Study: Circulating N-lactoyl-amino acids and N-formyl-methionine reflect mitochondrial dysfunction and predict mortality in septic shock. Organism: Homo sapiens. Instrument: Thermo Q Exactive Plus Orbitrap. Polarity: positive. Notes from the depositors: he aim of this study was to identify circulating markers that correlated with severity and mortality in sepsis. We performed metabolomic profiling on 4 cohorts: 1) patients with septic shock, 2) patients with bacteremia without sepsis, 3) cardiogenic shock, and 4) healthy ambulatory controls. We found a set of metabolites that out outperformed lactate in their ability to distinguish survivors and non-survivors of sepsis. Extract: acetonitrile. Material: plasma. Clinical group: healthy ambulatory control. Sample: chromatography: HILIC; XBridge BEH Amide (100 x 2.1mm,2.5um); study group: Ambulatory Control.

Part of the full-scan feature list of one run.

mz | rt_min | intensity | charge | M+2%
590.092 | 8.36 | 4.7e4 | - | -
147.108 | 8.42 | 1.1e5 | - | -
116.067 | 8.42 | 6.4e4 | - | -
116.075 | 8.42 | 6.0e4 | - | -
163.108 | 8.52 | 5.3e4 | - | -
128.954 | 8.55 | 5.8e5 | - | -
114.092 | 8.55 | 5.1e5 | - | -
80.050 | 8.55 | 3.3e5 | - | -
114.066 | 8.55 | 2.3e5 | - | -
116.067 | 8.55 | 4.8e4 | - | -
186.912 | 8.57 | 6.3e4 | - | -
130.123 | 8.57 | 5.6e4 | - | -
176.141 | 8.57 | 4.7e4 | - | -
110.071 | 8.74 | 3.0e5 | - | -
189.087 | 8.82 | 2.0e5 | 1 | -
298.188 | 8.82 | 1.7e5 | - | -
89.035 | 8.84 | 1.3e5 | - | -
177.087 | 8.86 | 1.0e6 | - | -
147.077 | 8.86 | 9.1e5 | - | -
176.103 | 8.86 | 9.3e4 | - | -
509.933 | 8.86 | 7.9e4 | - | -
192.050 | 8.86 | 5.5e4 | - | -
503.924 | 8.86 | 4.5e4 | - | -
198.037 | 8.86 | 3.9e4 | - | -
276.196 | 8.92 | 7.4e4 | - | -
390.976 | 8.92 | 5.8e4 | - | -
471.977 | 8.97 | 6.8e4 | - | -
159.149 | 9.03 | 1.7e5 | 1 | -
318.088 | 9.03 | 4.0e4 | - | -
331.054 | 9.07 | 4.8e5 | 1 | 8
128.954 | 9.07 | 4.5e5 | - | -
389.973 | 9.07 | 4.4e5 | - | -
443.986 | 9.07 | 2.4e5 | - | -
383.965 | 9.07 | 1.5e5 | - | -
405.947 | 9.07 | 1.3e5 | - | -
363.036 | 9.07 | 9.9e4 | - | -
734.975 | 9.07 | 8.0e4 | 1 | -
178.090 | 9.07 | 7.5e4 | - | -
708.038 | 9.07 | 6.8e4 | 1 | -
367.991 | 9.09 | 1.1e6 | 1 | 2
294.101 | 9.09 | 3.7e5 | - | -
344.014 | 9.09 | 2.8e5 | - | -
465.968 | 9.09 | 2.7e5 | 1 | -
302.020 | 9.09 | 1.6e5 | - | -
236.096 | 9.09 | 1.0e5 | - | -
324.002 | 9.09 | 9.8e4 | - | -
119.090 | 9.09 | 9.0e4 | - | -
445.969 | 9.09 | 5.5e4 | - | -
565.928 | 9.09 | 5.1e4 | - | -
810.971 | 9.09 | 4.4e4 | 1 | -
467.951 | 9.09 | 4.3e4 | - | -
247.093 | 9.09 | 4.0e4 | - | -
788.989 | 9.11 | 4.6e4 | - | -
235.093 | 9.18 | 1.1e6 | - | -
104.071 | 9.18 | 3.5e5 | - | -
315.065 | 9.18 | 1.1e5 | - | -
315.055 | 9.18 | 4.5e4 | - | -
543.946 | 9.18 | 4.4e4 | - | -
712.993 | 9.20 | 1.1e5 | 1 | -
756.957 | 9.20 | 4.4e4 | - | -
691.011 | 9.24 | 5.4e4 | - | -
156.077 | 9.26 | 1.1e6 | - | -
128.954 | 9.26 | 4.5e5 | - | -
487.950 | 9.26 | 1.9e5 | - | -
87.046 | 9.26 | 4.0e4 | - | -
214.032 | 9.28 | 2.1e5 | - | -
365.996 | 9.28 | 6.9e4 | - | -
387.978 | 9.28 | 4.0e4 | - | -
315.105 | 9.37 | 4.9e4 | - | -
128.954 | 9.53 | 5.1e5 | - | -
128.954 | 9.66 | 5.7e5 | - | -
147.113 | 9.96 | 9.0e5 | - | -
339.038 | 9.96 | 8.4e4 | - | -
147.113 | 10.07 | 8.8e5 | - | -
128.954 | 10.07 | 6.5e5 | - | -
124.938 | 10.40 | 4.0e4 | - | -
154.061 | 10.44 | 4.1e4 | - | -
144.928 | 10.46 | 2.1e5 | - | -
128.954 | 10.57 | 6.6e5 | - | -
361.020 | 10.57 | 4.2e4 | - | -
156.077 | 10.74 | 6.6e5 | - | -
257.074 | 10.79 | 6.2e4 | - | -
220.926 | 10.83 | 3.3e5 | - | -
242.908 | 10.83 | 7.6e4 | - | -
147.113 | 10.85 | 7.8e5 | - | -
240.991 | 10.85 | 4.2e4 | - | -
168.946 | 10.87 | 5.0e4 | - | -
236.899 | 10.98 | 6.1e4 | - | -
142.948 | 11.00 | 8.1e5 | - | -
164.930 | 11.00 | 3.6e5 | - | -
298.903 | 11.11 | 5.8e4 | - | -
262.907 | 11.16 | 1.3e5 | - | -
154.061 | 11.33 | 4.1e4 | - | -
114.066 | 11.63 | 1.8e5 | - | -
340.884 | 11.68 | 6.7e4 | - | -
300.892 | 12.07 | 1.1e5 | - | -
199.002 | 12.07 | 4.6e4 | - | -
119.082 | 12.07 | 4.2e4 | - | -
114.066 | 12.09 | 1.8e5 | - | -
346.020 | 12.09 | 7.1e4 | - | -
